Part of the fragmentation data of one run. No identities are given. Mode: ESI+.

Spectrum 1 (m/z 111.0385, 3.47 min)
[99.017, 100]
[97.023, 93]
[96.007, 81]
[88.020, 70]
[87.006, 91]
[79.014, 65]

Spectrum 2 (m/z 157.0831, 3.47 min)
[157.084, 100]
[139.981, 21]
[139.075, 18]
[137.008, 28]
[118.959, 20]
[113.961, 24]
[112.027, 28]

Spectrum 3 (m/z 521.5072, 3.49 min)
[516.507, 6]
[510.493, 32]
[509.990, 29]
[507.499, 100]
[501.985, 47]
[499.005, 22]
[498.606, 10]
[498.499, 24]
[483.089, 10]
[444.920, 16]
[442.491, 28]
[441.133, 12]
[440.207, 20]
[433.935, 21]
[416.842, 31]
[411.094, 21]
[405.191, 31]
[385.230, 21]
[383.134, 33]
[340.233, 22]
[323.123, 22]
[321.150, 24]
[319.944, 25]
[309.029, 22]
[280.094, 32]
[277.121, 36]
[251.076, 22]
[229.076, 28]
[221.136, 25]
[200.034, 23]
[199.133, 26]

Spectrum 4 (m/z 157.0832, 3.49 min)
[157.085, 100]
[135.553, 41]
[98.205, 47]

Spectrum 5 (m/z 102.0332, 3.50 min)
[97.030, 69]
[88.023, 100]
[87.059, 40]
[79.017, 62]

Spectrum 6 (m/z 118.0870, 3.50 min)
[118.084, 100]
[107.518, 34]

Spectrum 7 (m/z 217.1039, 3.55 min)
[217.104, 100]
[196.242, 8]
[196.056, 4]
[194.977, 29]
[186.964, 30]
[157.077, 30]
[128.987, 29]
[117.089, 17]

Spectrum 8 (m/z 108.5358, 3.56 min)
[105.879, 11]
[99.527, 21]
[98.511, 100]
[98.018, 26]
[97.514, 45]
[96.009, 26]
[95.511, 13]

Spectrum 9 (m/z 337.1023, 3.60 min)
[337.106, 100]
[335.195, 13]
[321.175, 25]
[319.929, 15]
[295.987, 23]
[283.083, 22]
[241.152, 17]
[240.949, 16]
[226.215, 13]
[191.801, 3]
[182.987, 17]
[167.122, 21]
[142.054, 18]
[117.069, 20]

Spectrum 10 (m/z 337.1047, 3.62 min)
[337.104, 100]
[335.191, 30]
[320.057, 21]
[319.993, 32]
[301.254, 46]
[280.121, 36]
[279.233, 19]
[279.067, 39]
[269.836, 26]
[262.033, 42]
[257.135, 23]
[256.893, 27]
[247.163, 7]
[247.038, 53]
[239.236, 24]
[236.040, 21]
[232.092, 53]
[175.058, 33]
[152.040, 24]
[112.970, 42]

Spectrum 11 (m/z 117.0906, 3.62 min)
[117.093, 100]
[89.059, 78]
[86.884, 62]

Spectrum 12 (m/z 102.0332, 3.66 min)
[100.028, 4]
[99.020, 30]
[97.026, 21]
[88.024, 100]
[84.959, 33]
[79.017, 21]
[78.904, 17]

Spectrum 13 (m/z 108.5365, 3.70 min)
[100.131, 62]
[98.951, 71]
[96.013, 100]
[87.005, 98]

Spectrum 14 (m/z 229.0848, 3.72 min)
[229.088, 100]
[211.193, 15]
[198.020, 32]
[187.123, 30]
[177.020, 20]
[159.966, 16]
[151.042, 45]
[149.062, 17]
[117.089, 26]
[105.058, 22]
[105.032, 37]
[91.051, 15]
[85.102, 18]

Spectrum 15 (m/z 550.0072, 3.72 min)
[541.012, 26]
[532.363, 17]
[531.499, 56]
[526.991, 100]
[524.398, 22]
[515.472, 36]
[505.152, 16]
[503.179, 24]
[488.004, 21]
[465.151, 26]
[415.119, 16]
[388.404, 36]
[365.214, 21]
[365.157, 22]
[342.922, 27]
[339.969, 24]
[329.173, 23]
[326.836, 12]
[317.048, 44]
[303.968, 25]
[292.859, 4]
[277.869, 24]
[256.819, 14]
[253.064, 21]
[245.936, 26]
[232.925, 17]
[229.928, 46]
[228.901, 22]
[212.916, 22]
[203.904, 23]
[170.911, 24]
[134.975, 29]
[133.969, 28]
[115.956, 22]

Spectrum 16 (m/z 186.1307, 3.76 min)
[184.085, 21]
[182.124, 41]
[181.128, 42]
[181.093, 27]
[164.120, 43]
[163.899, 12]
[163.115, 100]
[162.148, 8]
[162.057, 8]
[162.000, 37]
[156.070, 37]
[150.068, 42]
[147.049, 42]
[145.110, 48]
[145.010, 42]
[140.111, 37]
[127.099, 48]
[125.988, 31]
[113.958, 33]
[84.957, 43]

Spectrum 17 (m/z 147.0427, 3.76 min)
[147.044, 100]
[130.009, 23]
[129.016, 24]
[118.065, 18]
[117.026, 22]
[104.044, 19]
[103.053, 16]
[91.049, 17]

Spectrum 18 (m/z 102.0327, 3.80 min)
[97.029, 100]
[88.026, 55]
[84.961, 41]
[79.020, 83]

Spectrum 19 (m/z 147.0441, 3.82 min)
[147.045, 100]
[137.052, 52]
[131.068, 29]
[129.027, 14]
[128.980, 40]
[123.970, 53]
[115.050, 74]
[105.036, 55]
[103.053, 33]
[85.922, 31]
[84.091, 29]

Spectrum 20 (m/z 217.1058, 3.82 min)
[217.104, 100]
[212.954, 39]
[195.958, 18]
[165.026, 54]
[154.030, 34]
[140.997, 42]
[105.034, 29]

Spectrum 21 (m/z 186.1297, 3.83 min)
[186.131, 40]
[181.120, 26]
[167.117, 23]
[163.114, 100]
[157.097, 35]
[155.130, 8]
[149.132, 34]
[132.968, 19]
[115.996, 32]

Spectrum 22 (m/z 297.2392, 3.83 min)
[297.241, 100]
[294.041, 39]
[287.896, 34]
[274.914, 20]
[273.029, 36]
[257.247, 40]
[254.937, 31]
[246.926, 17]
[238.020, 34]
[237.808, 14]
[235.731, 13]
[229.088, 35]
[222.119, 21]
[200.082, 36]
[184.002, 42]
[178.996, 33]
[97.099, 43]
[95.082, 33]

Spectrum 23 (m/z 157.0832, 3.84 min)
[157.083, 100]
[145.041, 40]
[132.050, 40]
[117.041, 28]
[112.111, 36]

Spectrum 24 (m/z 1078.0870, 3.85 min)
[1076.573, 14]
[1039.918, 23]
[1030.982, 22]
[1029.278, 13]
[946.828, 13]
[944.009, 16]
[940.952, 11]
[921.545, 13]
[904.665, 17]
[857.735, 5]
[853.513, 22]
[851.244, 13]
[841.043, 16]
[835.908, 20]
[829.014, 18]
[810.996, 12]
[802.650, 17]
[681.944, 16]
[678.879, 18]
[666.443, 6]
[629.918, 28]
[611.317, 23]
[586.078, 22]
[547.138, 25]
[457.963, 6]
[420.907, 12]
[417.199, 7]
[241.091, 3]
[173.072, 20]
[157.082, 100]
[154.136, 27]
[154.094, 28]
[140.071, 30]
[80.945, 26]

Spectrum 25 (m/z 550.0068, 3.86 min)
[545.962, 50]
[545.906, 30]
[533.074, 28]
[532.835, 28]
[527.987, 33]
[527.494, 73]
[527.003, 100]
[524.999, 29]
[511.494, 46]
[472.988, 35]
[470.997, 57]
[453.101, 17]
[441.162, 22]
[433.935, 31]
[429.252, 34]
[359.097, 31]
[344.064, 33]
[321.057, 31]
[272.927, 11]
[238.932, 29]
[213.125, 48]
[193.111, 60]
[181.055, 25]
[166.955, 36]
[161.003, 37]
[157.100, 32]

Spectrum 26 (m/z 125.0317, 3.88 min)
[125.029, 100]
[111.000, 47]
[96.132, 54]
[84.962, 39]

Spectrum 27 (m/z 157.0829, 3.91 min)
[157.082, 100]
[155.043, 31]
[146.058, 32]
[133.974, 35]
[113.033, 33]
[111.047, 39]

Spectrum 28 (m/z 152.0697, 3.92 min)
[152.073, 100]
[142.078, 70]
[121.028, 31]
[120.063, 49]
[120.045, 76]
[118.096, 34]
[116.994, 30]
[102.016, 71]
[99.014, 40]
[93.033, 37]
[80.913, 5]

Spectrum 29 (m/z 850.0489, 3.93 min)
[848.000, 59]
[832.596, 15]
[807.996, 100]
[789.386, 12]
[750.962, 44]
[741.810, 50]
[734.438, 27]
[733.431, 18]
[716.756, 28]
[675.974, 27]
[668.097, 22]
[666.166, 21]
[655.032, 22]
[619.168, 47]
[583.372, 57]
[542.905, 27]
[539.054, 30]
[538.901, 40]
[524.949, 17]
[512.485, 13]
[469.953, 29]
[463.781, 15]
[446.931, 39]
[441.982, 34]
[435.901, 26]
[343.206, 33]
[329.953, 46]
[318.924, 27]
[304.916, 37]
[281.130, 26]
[245.937, 36]
[191.064, 37]
[168.033, 35]

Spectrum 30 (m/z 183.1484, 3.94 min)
[183.146, 95]
[179.976, 32]
[165.088, 62]
[165.047, 37]
[164.121, 44]
[163.033, 28]
[159.967, 27]
[156.141, 47]
[150.952, 42]
[150.098, 43]
[149.062, 51]
[143.994, 30]
[141.955, 53]
[121.100, 48]
[114.958, 58]
[100.947, 53]
[97.969, 100]
[90.948, 44]
[81.074, 40]

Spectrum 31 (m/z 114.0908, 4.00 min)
[114.089, 100]
[114.054, 21]
[113.963, 13]
[113.094, 23]
[113.022, 21]

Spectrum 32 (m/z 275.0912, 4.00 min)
[275.091, 8]
[257.170, 5]
[246.092, 14]
[235.200, 3]
[229.965, 11]
[223.891, 11]
[220.059, 11]
[212.980, 8]
[200.054, 9]
[190.021, 9]
[166.992, 11]
[157.047, 9]
[152.114, 10]
[151.069, 7]
[150.988, 8]
[149.132, 11]
[148.988, 100]
[124.085, 8]

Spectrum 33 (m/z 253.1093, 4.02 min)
[212.125, 30]
[209.081, 16]
[177.129, 32]
[151.096, 14]
[134.970, 20]
[128.118, 58]
[127.110, 100]
[127.066, 15]
[92.101, 15]

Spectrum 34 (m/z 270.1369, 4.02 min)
[270.134, 37]
[250.934, 25]
[239.233, 31]
[236.205, 22]
[229.211, 27]
[191.091, 33]
[168.030, 12]
[167.145, 28]
[163.130, 33]
[159.137, 35]
[146.034, 46]
[145.839, 7]
[145.122, 87]
[144.030, 28]
[128.984, 15]
[127.111, 100]

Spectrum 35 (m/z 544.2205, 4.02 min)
[527.215, 8]
[500.485, 8]
[498.998, 9]
[498.490, 11]
[489.472, 6]
[436.079, 6]
[435.133, 7]
[435.064, 21]
[434.511, 7]
[420.067, 6]
[417.057, 7]
[403.064, 7]
[339.943, 7]
[331.974, 6]
[330.762, 7]
[328.070, 9]
[327.131, 6]
[327.073, 14]
[323.231, 6]
[308.959, 8]
[293.149, 6]
[290.952, 10]
[277.087, 7]
[276.955, 8]
[276.095, 15]
[275.093, 100]
[271.127, 7]
[270.133, 8]
[168.015, 11]
[166.998, 8]
[163.073, 6]
[151.186, 8]
[148.987, 43]
[128.110, 8]
[127.113, 10]
[78.871, 11]

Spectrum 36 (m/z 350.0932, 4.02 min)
[348.066, 21]
[345.088, 53]
[344.061, 15]
[343.051, 25]
[332.097, 34]
[329.067, 21]
[328.076, 27]
[327.078, 100]
[318.065, 42]
[310.069, 13]
[309.067, 39]
[309.022, 28]
[308.041, 22]
[295.861, 13]
[291.076, 20]
[291.049, 21]
[269.189, 20]
[267.028, 19]
[264.154, 16]
[253.071, 16]
[252.982, 18]
[250.245, 16]
[238.094, 37]
[237.104, 38]
[235.060, 14]
[219.094, 32]
[201.080, 63]
[199.043, 16]
[189.120, 14]
[183.069, 29]
[164.947, 21]
[151.098, 24]
[149.135, 26]
[146.941, 20]
[125.092, 16]
[91.056, 26]

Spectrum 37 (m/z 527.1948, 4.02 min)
[525.281, 10]
[477.186, 7]
[469.203, 2]
[427.137, 13]
[425.153, 9]
[415.171, 14]
[403.062, 23]
[388.832, 3]
[328.834, 9]
[293.101, 6]
[292.978, 7]
[277.098, 10]
[277.058, 13]
[276.099, 27]
[275.855, 17]
[275.092, 100]
[150.984, 28]
[149.988, 4]
[148.989, 38]
[110.099, 10]

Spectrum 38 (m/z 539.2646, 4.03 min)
[516.520, 20]
[498.668, 5]
[498.499, 14]
[497.319, 16]
[462.989, 12]
[453.084, 10]
[417.063, 9]
[415.925, 11]
[371.974, 14]
[342.080, 10]
[330.964, 10]
[327.077, 14]
[321.931, 6]
[308.966, 8]
[275.096, 11]
[271.133, 12]
[270.136, 100]
[269.166, 8]
[268.889, 17]
[182.962, 9]
[133.085, 18]
[128.114, 11]

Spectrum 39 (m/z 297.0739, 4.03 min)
[297.075, 100]
[295.153, 12]
[256.906, 11]
[254.112, 17]
[215.263, 18]
[199.775, 30]
[194.129, 12]
[191.168, 28]
[123.116, 26]

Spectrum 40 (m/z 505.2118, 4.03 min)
[485.084, 9]
[472.266, 7]
[371.709, 13]
[357.141, 12]
[344.053, 12]
[335.169, 10]
[313.047, 4]
[261.087, 5]
[253.113, 14]
[236.067, 12]
[235.106, 12]
[219.086, 10]
[127.111, 100]

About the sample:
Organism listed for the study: Homo sapiens
Mass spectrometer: maXis
Study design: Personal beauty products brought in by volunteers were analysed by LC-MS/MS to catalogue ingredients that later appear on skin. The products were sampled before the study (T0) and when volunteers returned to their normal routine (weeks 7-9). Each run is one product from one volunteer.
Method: UPLC-Q-TOF maXis positive mode
Material: personal beauty product
Dataset: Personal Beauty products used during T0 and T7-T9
